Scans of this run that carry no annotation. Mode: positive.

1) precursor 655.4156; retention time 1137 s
strong (>30%): 599.355 637.455
medium (5-30%): 184.028 259.141 298.297 519.385 581.375 638.170
weak (<5%): 185.061 596.852 600.396 625.555 636.798 639.139

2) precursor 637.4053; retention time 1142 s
strong (>30%): 259.120
medium (5-30%): 203.044 260.123 581.357
weak (<5%): 184.007 188.028

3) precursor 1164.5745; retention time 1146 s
strong (>30%): 1129.568
weak (<5%): 1146.772

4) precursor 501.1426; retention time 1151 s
strong (>30%): 431.364 484.232
medium (5-30%): 304.264 349.248 445.307 465.199 483.484
weak (<5%): 397.279 398.363 482.394

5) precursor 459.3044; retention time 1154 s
strong (>30%): 325.173 366.230 383.228 396.225 403.182 442.284
medium (5-30%): 264.134 290.165 311.138 339.204 353.198 367.194 383.835 413.275 441.264
weak (<5%): 219.076 292.134 308.176 336.283 399.268 423.254

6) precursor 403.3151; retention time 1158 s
strong (>30%): 315.233 333.201
medium (5-30%): 251.111 303.179 343.206 347.169 385.232
weak (<5%): 321.228 329.174

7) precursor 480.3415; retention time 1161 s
strong (>30%): 339.271 462.275 480.335
medium (5-30%): 104.055 180.985 240.056 424.201 463.292
weak (<5%): 184.030 288.255 410.274

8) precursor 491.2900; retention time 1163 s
strong (>30%): 435.231 473.255
medium (5-30%): 183.048 193.101 221.094 239.095 417.206 421.271 447.286 455.302
weak (<5%): 389.288 399.289 400.266

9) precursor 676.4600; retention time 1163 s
strong (>30%): 184.007 546.262 547.278 602.428 603.357 659.275
medium (5-30%): 545.268 564.307 585.358 601.527 641.420
weak (<5%): 477.203 529.288 563.220

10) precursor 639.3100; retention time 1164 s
strong (>30%): 582.347 583.223
medium (5-30%): 581.503
weak (<5%): 526.239 527.289

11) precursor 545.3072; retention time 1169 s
strong (>30%): 527.337 528.377
medium (5-30%): 485.342 489.244 510.453
weak (<5%): 323.222 433.133 471.181 517.325

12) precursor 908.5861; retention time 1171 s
strong (>30%): 648.543 708.334 842.350 890.426 891.166
medium (5-30%): 234.196 266.243 272.294 405.762 536.195 559.426 565.388 573.432 592.764 624.358 630.037 645.444 651.518 718.428 723.135 736.395 783.552 789.401 806.377 811.076 821.551 823.621 835.353 852.414 853.900 864.804 870.653 873.563 884.240 891.767 906.773

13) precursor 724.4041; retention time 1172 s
strong (>30%): 364.231 706.510 707.494
medium (5-30%): 361.247 583.490 626.630 637.395 664.555 668.570 688.336 689.488 690.587
weak (<5%): 539.488 633.414 681.457 692.450 694.219

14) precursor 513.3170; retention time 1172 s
strong (>30%): 209.054 265.125 341.206 495.331
medium (5-30%): 135.014 173.057 191.057 221.030 241.098 263.173 415.288 421.233 457.239 467.310 469.342 477.355 496.316
weak (<5%): 247.185 271.144 397.269 399.215 439.147 494.337 504.308 505.064

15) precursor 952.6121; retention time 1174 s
strong (>30%): 811.713 867.632 908.535 917.663 934.565 935.733
medium (5-30%): 315.062 316.204 437.084 441.762 445.416 564.524 605.239 616.493 618.554 628.382 634.264 643.177 644.307 657.430 683.096 692.612 742.292 745.620 753.504 864.977 879.343 892.547 896.559 906.661 909.607 914.455 916.983 922.339 924.445 936.798

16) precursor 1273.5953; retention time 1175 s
strong (>30%): 581.228 637.296
medium (5-30%): 525.173
weak (<5%): 638.052

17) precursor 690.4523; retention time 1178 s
strong (>30%): 184.072
medium (5-30%): 133.085 263.931 428.298 499.857 507.361
weak (<5%): 115.047 178.915 220.896 263.880 303.749 306.315 347.398 375.152 448.769 516.413 533.314 632.435 638.802 646.807

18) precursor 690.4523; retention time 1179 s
strong (>30%): 561.258 617.346 672.492 673.468 681.659
medium (5-30%): 183.997 505.231 543.329 569.300 599.395 616.447 631.372 655.442
weak (<5%): 364.235 560.057 561.954 592.427 613.344 618.045 630.492 637.987 660.414 682.586

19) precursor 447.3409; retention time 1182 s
strong (>30%): 347.245 359.225 429.322 447.339
medium (5-30%): 159.027 360.224 391.289 401.187 411.318 417.306 430.346 431.128
weak (<5%): 305.184 348.212 428.457

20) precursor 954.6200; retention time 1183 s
strong (>30%): 695.534 894.399 936.524 937.478
medium (5-30%): 350.754 615.202 630.712 636.350 659.371 661.520 694.685 706.385 711.755 713.450 723.532 795.628 806.426 813.541 818.576 819.233 834.736 847.084 848.608 855.665 863.695 867.404 869.820 877.553 898.547 910.711 918.516 919.490 925.782 927.616 935.316 938.852

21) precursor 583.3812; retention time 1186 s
strong (>30%): 219.153 527.228
medium (5-30%): 526.206 566.430
weak (<5%): 510.130 523.429 565.478

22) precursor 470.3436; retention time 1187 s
strong (>30%): 270.236 452.306
medium (5-30%): 288.160 414.057 453.262
weak (<5%): 226.182 413.048 432.320

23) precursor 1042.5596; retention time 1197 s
strong (>30%): 493.234 777.406
medium (5-30%): 289.124 573.342 857.471 927.516 1025.531
weak (<5%): 909.560

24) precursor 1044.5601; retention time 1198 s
strong (>30%): 494.247 778.436 779.422 859.590
medium (5-30%): 289.177 290.208 493.259 495.366 574.408 575.389 777.503 858.432 911.552 929.550 1009.670 1026.651 1027.651
weak (<5%): 573.320 910.705

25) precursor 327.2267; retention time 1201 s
strong (>30%): 271.133 309.179
medium (5-30%): 133.095 135.010 175.061 177.096 211.144 229.127 239.135 243.146 245.147 250.954 253.131 257.147 267.230 281.175 283.135 285.182 291.215 299.209 308.278 310.169
weak (<5%): 183.165 203.188 213.158 215.173 221.158 225.141 227.236 231.150 261.214 269.238 270.258 284.285

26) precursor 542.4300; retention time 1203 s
strong (>30%): 195.110 196.104 281.169 282.169 358.229 359.234
medium (5-30%): 149.103 197.062 283.159 360.260 493.447 523.454 524.450 525.339
weak (<5%): 139.056 150.115 151.113 167.121 367.207 494.445 497.429

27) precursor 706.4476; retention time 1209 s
strong (>30%): 184.006 577.278 688.411 689.431
medium (5-30%): 493.468 521.273 559.369 565.526 615.423 633.423 646.439 650.487 670.320 671.383
weak (<5%): 185.047 335.239 580.400 619.534 660.427 676.356 691.244 697.950

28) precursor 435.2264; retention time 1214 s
strong (>30%): 379.155
medium (5-30%): 323.084 361.144 417.209
weak (<5%): 305.071

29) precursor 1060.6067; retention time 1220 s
strong (>30%): 549.342 819.496 833.504
medium (5-30%): 251.173 265.217 535.358 777.529 1042.453 1043.623
weak (<5%): 793.443

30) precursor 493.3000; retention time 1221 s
strong (>30%): 437.206
medium (5-30%): 381.160 436.234 475.320 476.287
weak (<5%): 325.161 380.154 419.240 437.841

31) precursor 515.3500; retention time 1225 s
strong (>30%): 442.272
medium (5-30%): 441.296 497.334 498.310
weak (<5%): 386.185 444.362 459.247

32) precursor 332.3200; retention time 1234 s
strong (>30%): 122.042 240.251 284.290 314.298
medium (5-30%): 74.078 91.071 261.119 270.242 271.265 313.248
weak (<5%): 118.059 275.140 276.161 288.262 296.296 315.206

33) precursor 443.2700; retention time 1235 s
strong (>30%): 387.180 425.283
medium (5-30%): 288.247 368.158 369.168 386.178 388.184 424.290 426.241
weak (<5%): 270.294 289.255 330.087 331.120 373.166 383.244 397.313 407.245 415.280

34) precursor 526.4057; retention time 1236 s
strong (>30%): 211.029 526.399
medium (5-30%): 267.078 344.160 385.238 478.355 482.361 507.375 508.351 509.350
weak (<5%): 184.006 185.005 195.055 212.032 270.214 271.301 326.137 469.203 470.156 490.345

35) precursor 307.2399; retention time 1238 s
strong (>30%): 201.130 251.066
medium (5-30%): 145.054 195.083 289.224
weak (<5%): 249.146 251.735 290.238

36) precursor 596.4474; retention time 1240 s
strong (>30%): 337.169
medium (5-30%): 281.093 414.207 578.338
weak (<5%): 140.968 237.075 304.253 338.179 579.293

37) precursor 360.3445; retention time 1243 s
strong (>30%): 304.254 342.262
medium (5-30%): 270.257 298.278
weak (<5%): 255.221 314.128 343.255

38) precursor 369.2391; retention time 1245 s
strong (>30%): 273.140 291.154 313.147 351.219
medium (5-30%): 167.039 169.067 233.127 247.119 257.113 327.159 333.204 341.205 352.348 369.237
weak (<5%): 243.229 281.144 285.174 295.188 299.204 323.295

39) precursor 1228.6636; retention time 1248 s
strong (>30%): 549.294 833.443 987.508 1117.604
medium (5-30%): 419.171 569.319 609.350 703.432 793.522 853.465 1077.503
weak (<5%): 265.201 325.271 741.466 893.518

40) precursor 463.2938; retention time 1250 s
strong (>30%): 389.205 407.232 445.281
weak (<5%): 333.143 351.177

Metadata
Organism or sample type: Homo sapiens
Mass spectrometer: LTQ Orbitrap Velos
Preparation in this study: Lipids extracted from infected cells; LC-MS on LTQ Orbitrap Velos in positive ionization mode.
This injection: time: 12 h post-infection; method: lipidomics, positive ionization, LTQ Orbitrap Velos; dose: MOI 5; treatment: icSARS-CoV infection; strain: 2B4; material: cells
Project: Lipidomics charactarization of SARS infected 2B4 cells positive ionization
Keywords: proteomics
Repository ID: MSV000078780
